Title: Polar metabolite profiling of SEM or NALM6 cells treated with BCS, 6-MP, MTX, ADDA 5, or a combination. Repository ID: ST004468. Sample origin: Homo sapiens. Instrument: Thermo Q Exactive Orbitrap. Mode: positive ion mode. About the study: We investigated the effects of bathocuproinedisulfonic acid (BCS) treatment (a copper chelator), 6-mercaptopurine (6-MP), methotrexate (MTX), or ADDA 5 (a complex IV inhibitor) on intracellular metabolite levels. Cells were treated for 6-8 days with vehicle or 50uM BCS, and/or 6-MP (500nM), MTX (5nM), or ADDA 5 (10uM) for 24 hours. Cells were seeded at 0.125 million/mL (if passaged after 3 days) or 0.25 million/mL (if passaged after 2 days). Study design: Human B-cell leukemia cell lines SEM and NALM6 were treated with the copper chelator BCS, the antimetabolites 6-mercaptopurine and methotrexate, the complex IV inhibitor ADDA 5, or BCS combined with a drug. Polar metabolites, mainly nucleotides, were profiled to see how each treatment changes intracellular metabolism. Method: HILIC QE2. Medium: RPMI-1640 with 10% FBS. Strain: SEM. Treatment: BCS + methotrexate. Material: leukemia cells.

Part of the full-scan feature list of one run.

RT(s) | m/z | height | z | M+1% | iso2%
354 | 138.122 | 1.3e5 | - | - | -
354 | 194.092 | 1.3e5 | - | - | -
356 | 399.103 | 1.0e6 | 1 | 20 | -
356 | 385.088 | 7.6e5 | 1 | 19 | -
356 | 369.092 | 6.1e5 | - | - | -
356 | 537.093 | 4.2e5 | - | - | -
356 | 346.979 | 3.8e5 | - | - | -
356 | 197.092 | 3.2e5 | - | - | -
356 | 179.082 | 2.9e5 | - | - | -
356 | 335.106 | 2.7e5 | - | - | -
356 | 336.023 | 2.6e5 | - | - | -
356 | 328.114 | 2.5e5 | - | - | -
356 | 140.071 | 2.2e5 | - | - | -
356 | 321.000 | 2.0e5 | - | - | -
356 | 153.042 | 2.0e5 | - | - | -
356 | 383.000 | 1.8e5 | - | - | -
356 | 108.044 | 1.6e5 | - | - | -
357 | 337.031 | 1.4e6 | - | - | -
357 | 138.116 | 8.5e5 | - | - | -
357 | 319.020 | 8.4e5 | - | - | -
357 | 561.074 | 8.3e5 | 1 | 28 | -
357 | 385.070 | 7.2e5 | 1 | 18 | -
357 | 816.931 | 5.6e5 | - | - | -
357 | 325.103 | 3.3e5 | - | - | -
357 | 420.956 | 3.0e5 | - | - | -
357 | 91.107 | 2.9e5 | - | - | -
357 | 312.119 | 2.8e5 | - | - | -
357 | 243.050 | 2.4e5 | - | - | -
357 | 354.082 | 2.2e5 | - | - | -
357 | 254.085 | 2.2e5 | - | - | -
357 | 189.066 | 1.9e5 | - | - | -
357 | 679.009 | 1.6e5 | - | - | -
357 | 191.164 | 1.6e5 | - | - | -
357 | 225.040 | 1.1e5 | - | - | -
357 | 406.016 | 1.1e5 | - | - | -
359 | 591.085 | 2.8e5 | - | - | -
359 | 391.087 | 2.3e5 | - | - | -
359 | 132.107 | 2.1e5 | - | - | -
359 | 441.059 | 1.8e5 | - | - | -
359 | 261.060 | 1.4e5 | - | - | -
359 | 310.111 | 1.4e5 | - | - | -
359 | 147.092 | 1.3e5 | - | - | -
359 | 350.080 | 1.1e5 | - | - | -
359 | 295.092 | 1.1e5 | - | - | -
360 | 351.010 | 1.4e6 | 1 | 17 | -
360 | 86.060 | 5.6e5 | - | - | -
360 | 209.092 | 3.0e5 | - | - | -
360 | 181.097 | 2.5e5 | - | - | -
360 | 150.001 | 2.1e5 | - | - | -
360 | 390.103 | 1.4e5 | - | - | -
360 | 703.573 | 1.3e5 | - | - | -
362 | 253.082 | 1.3e6 | - | - | -
362 | 272.087 | 5.9e5 | - | - | -
362 | 419.964 | 5.7e5 | - | - | -
362 | 227.103 | 3.7e5 | - | - | -
362 | 365.091 | 2.4e5 | - | - | -
362 | 304.150 | 2.3e5 | - | - | -
362 | 350.002 | 1.9e5 | - | - | -
362 | 810.599 | 1.7e5 | - | - | -
362 | 203.082 | 1.5e5 | - | - | -
362 | 181.050 | 1.4e5 | - | - | -
362 | 122.006 | 1.4e5 | - | - | -
362 | 191.028 | 1.2e5 | - | - | -
362 | 256.263 | 1.2e5 | - | - | -
363 | 459.070 | 2.8e5 | - | - | -
363 | 317.134 | 1.8e5 | - | - | -
363 | 219.057 | 1.6e5 | - | - | -
363 | 320.109 | 1.3e5 | - | - | -
365 | 296.097 | 3.7e5 | - | - | -
365 | 228.098 | 2.8e5 | - | - | -
365 | 762.594 | 2.1e5 | - | - | -
365 | 277.199 | 1.5e5 | - | - | -
365 | 746.568 | 1.4e5 | - | - | -
365 | 813.683 | 1.4e5 | - | - | -
365 | 344.097 | 1.3e5 | - | - | -
365 | 364.123 | 1.1e5 | - | - | -
366 | 173.056 | 1.3e6 | - | - | -
366 | 277.103 | 5.7e5 | - | - | -
366 | 434.935 | 3.7e5 | - | - | -
366 | 166.071 | 3.0e5 | - | - | -
366 | 245.113 | 3.0e5 | - | - | -
366 | 124.039 | 2.7e5 | - | - | -
366 | 113.071 | 2.7e5 | - | - | -
366 | 296.124 | 2.7e5 | - | - | -
366 | 206.066 | 2.5e5 | - | - | -
366 | 201.051 | 2.2e5 | - | - | -
366 | 128.071 | 1.9e5 | - | - | -
366 | 185.045 | 1.8e5 | - | - | -
366 | 239.149 | 1.5e5 | - | - | -
366 | 205.082 | 1.4e5 | - | - | -
367 | 299.123 | 4.6e5 | - | - | -
367 | 335.015 | 3.7e5 | - | - | -
367 | 272.124 | 3.0e5 | - | - | -
367 | 155.034 | 2.1e5 | - | - | -
367 | 221.092 | 2.0e5 | - | - | -
367 | 338.035 | 1.9e5 | - | - | -
367 | 275.070 | 1.7e5 | - | - | -
367 | 459.975 | 1.6e5 | - | - | -
367 | 130.061 | 1.4e5 | - | - | -
367 | 254.012 | 1.4e5 | - | - | -
367 | 281.113 | 1.4e5 | - | - | -
367 | 142.074 | 1.3e5 | - | - | -
367 | 320.024 | 1.3e5 | - | - | -
369 | 160.061 | 1.2e6 | - | - | -
369 | 331.113 | 1.1e6 | 1 | 17 | -
369 | 292.114 | 3.2e5 | - | - | -
369 | 251.103 | 2.4e5 | - | - | -
369 | 288.071 | 1.7e5 | - | - | -
369 | 143.034 | 1.7e5 | - | - | -
369 | 338.341 | 1.5e5 | - | - | -
369 | 433.331 | 1.3e5 | - | - | -
369 | 178.159 | 1.3e5 | - | - | -
369 | 796.620 | 1.2e5 | - | - | -
369 | 233.066 | 1.1e5 | - | - | -
370 | 183.077 | 1.3e6 | - | - | -
370 | 138.055 | 6.0e5 | - | - | -
370 | 516.038 | 5.0e5 | 1 | 30 | -
370 | 124.087 | 4.6e5 | - | - | -
370 | 198.076 | 3.7e5 | - | - | -
370 | 118.065 | 2.8e5 | - | - | -
370 | 144.081 | 2.8e5 | - | - | -
370 | 734.568 | 2.0e5 | - | - | -
370 | 732.553 | 1.5e5 | - | - | -
370 | 173.045 | 1.4e5 | - | - | -
370 | 300.064 | 1.3e5 | - | - | -
370 | 664.457 | 1.2e5 | - | - | -
372 | 198.104 | 3.5e5 | - | - | -
372 | 255.097 | 2.8e5 | - | - | -
372 | 180.066 | 2.0e5 | - | - | -
372 | 203.112 | 1.9e5 | - | - | -
372 | 132.081 | 1.5e5 | - | - | -
373 | 195.077 | 1.1e6 | - | - | -
373 | 217.082 | 1.1e6 | 1 | 11 | -
373 | 113.023 | 9.7e5 | - | - | -
373 | 159.092 | 2.2e5 | - | - | -
373 | 184.073 | 1.2e5 | - | - | -
375 | 176.092 | 4.7e5 | - | - | -
375 | 210.061 | 2.6e5 | - | - | -
375 | 204.100 | 2.5e5 | - | - | -
375 | 155.090 | 2.1e5 | - | - | -
375 | 202.082 | 2.0e5 | - | - | -
375 | 156.078 | 1.7e5 | - | - | -
375 | 156.085 | 1.5e5 | - | - | -
375 | 320.078 | 1.4e5 | - | - | -
375 | 263.103 | 1.3e5 | - | - | -
375 | 170.060 | 1.2e5 | - | - | -
376 | 131.082 | 6.1e5 | - | - | -
376 | 137.045 | 5.2e5 | - | - | -
376 | 137.035 | 2.1e5 | - | - | -
376 | 420.318 | 1.3e5 | - | - | -
378 | 158.068 | 1.4e6 | - | - | -
378 | 155.069 | 1.2e6 | - | - | -
378 | 264.107 | 3.8e5 | - | - | -
378 | 146.060 | 3.7e5 | - | - | -
378 | 107.065 | 2.8e5 | - | - | -
378 | 556.032 | 2.7e5 | - | - | -
378 | 240.050 | 1.9e5 | - | - | -
378 | 221.085 | 1.3e5 | - | - | -
379 | 72.044 | 7.5e5 | - | - | -
379 | 296.131 | 5.4e5 | - | - | -
379 | 140.044 | 5.1e5 | - | - | -
379 | 172.108 | 4.6e5 | - | - | -
379 | 199.072 | 3.6e5 | - | - | -
379 | 157.072 | 2.3e5 | - | - | -
379 | 125.023 | 2.0e5 | - | - | -
379 | 155.075 | 1.9e5 | - | - | -
379 | 172.141 | 1.8e5 | - | - | -
379 | 134.118 | 1.7e5 | - | - | -
379 | 252.097 | 1.3e5 | - | - | -
381 | 125.071 | 1.0e6 | - | - | -
381 | 143.082 | 9.4e5 | - | - | -
381 | 151.062 | 8.3e5 | - | - | -
381 | 152.054 | 6.5e5 | - | - | -
381 | 131.034 | 1.8e5 | - | - | -
381 | 239.102 | 1.3e5 | - | - | -
381 | 229.199 | 1.2e5 | - | - | -
381 | 196.080 | 1.2e5 | - | - | -
381 | 345.129 | 1.2e5 | - | - | -
382 | 138.076 | 5.1e5 | - | - | -
382 | 273.108 | 4.7e5 | - | - | -
382 | 200.184 | 1.5e5 | - | - | -
382 | 116.071 | 1.2e5 | - | - | -
383 | 438.124 | 5.0e5 | - | - | -
383 | 461.046 | 2.4e5 | - | - | -
383 | 391.134 | 1.9e5 | - | - | -
383 | 362.108 | 1.7e5 | - | - | -
383 | 680.479 | 1.5e5 | - | - | -
383 | 227.184 | 1.5e5 | - | - | -
383 | 120.070 | 1.4e5 | - | - | -
383 | 404.982 | 1.3e5 | - | - | -
383 | 280.101 | 1.1e5 | - | - | -
385 | 119.082 | 8.9e5 | - | - | -
385 | 476.016 | 1.5e5 | - | - | -
385 | 139.039 | 1.3e5 | - | - | -
385 | 120.061 | 1.1e5 | - | - | -
385 | 82.052 | 1.1e5 | - | - | -
386 | 74.060 | 3.9e5 | - | - | -
386 | 557.118 | 3.4e5 | - | - | -
386 | 102.058 | 2.8e5 | - | - | -
386 | 494.123 | 1.7e5 | - | - | -
